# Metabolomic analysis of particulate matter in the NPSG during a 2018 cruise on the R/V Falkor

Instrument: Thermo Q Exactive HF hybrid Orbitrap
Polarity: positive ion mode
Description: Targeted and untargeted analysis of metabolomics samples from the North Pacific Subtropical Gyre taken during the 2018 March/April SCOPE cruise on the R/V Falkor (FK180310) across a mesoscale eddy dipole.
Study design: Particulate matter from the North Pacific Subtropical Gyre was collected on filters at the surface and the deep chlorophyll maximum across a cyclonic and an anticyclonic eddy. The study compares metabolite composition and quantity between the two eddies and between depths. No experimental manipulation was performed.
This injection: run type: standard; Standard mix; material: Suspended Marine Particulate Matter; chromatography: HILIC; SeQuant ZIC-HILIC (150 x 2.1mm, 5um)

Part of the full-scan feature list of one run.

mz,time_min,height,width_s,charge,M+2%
121.958,8.31,4.3e4,16,-,-
315.180,8.32,5.5e4,24,-,-
113.096,8.32,4.8e4,34,-,-
124.038,8.34,1.8e5,116,-,-
198.089,8.34,1.1e5,13,-,-
220.118,8.34,8.8e4,316,-,-
224.037,8.34,5.4e4,13,-,-
228.232,8.34,5.2e4,14,-,-
153.127,8.34,5.1e4,16,-,-
318.155,8.34,4.7e4,33,-,-
71.050,8.34,4.4e4,14,-,-
116.002,8.35,8.6e4,110,-,-
251.164,8.35,4.5e4,17,-,-
216.123,8.37,5.5e4,9,-,-
251.128,8.37,4.9e4,36,-,-
341.196,8.37,4.4e4,7,-,-
237.911,8.37,4.0e4,13,-,-
309.041,8.37,3.9e4,6,-,-
157.097,8.38,8.9e4,18,-,-
198.009,8.38,4.7e4,18,-,-
123.964,8.38,4.4e4,14,-,-
98.995,8.38,4.0e4,9,-,-
178.986,8.38,4.0e4,4,-,-
327.180,8.38,3.9e4,5,-,-
180.044,8.40,1.3e5,70,-,-
416.178,8.40,6.1e4,14,-,-
167.143,8.40,5.5e4,7,-,-
175.112,8.40,5.4e4,14,-,-
231.983,8.41,7.4e4,35,-,-
105.066,8.41,4.7e4,11,-,-
95.049,8.43,1.1e5,13,-,-
177.058,8.43,1.1e5,16,-,-
143.055,8.43,5.5e4,42,-,-
222.149,8.43,4.4e4,8,-,-
108.081,8.43,3.9e4,5,-,-
259.129,8.44,1.3e5,17,-,-
83.018,8.44,6.4e4,80,-,-
266.160,8.44,6.0e4,35,-,-
123.112,8.44,5.9e4,14,-,-
185.026,8.44,5.8e4,37,-,-
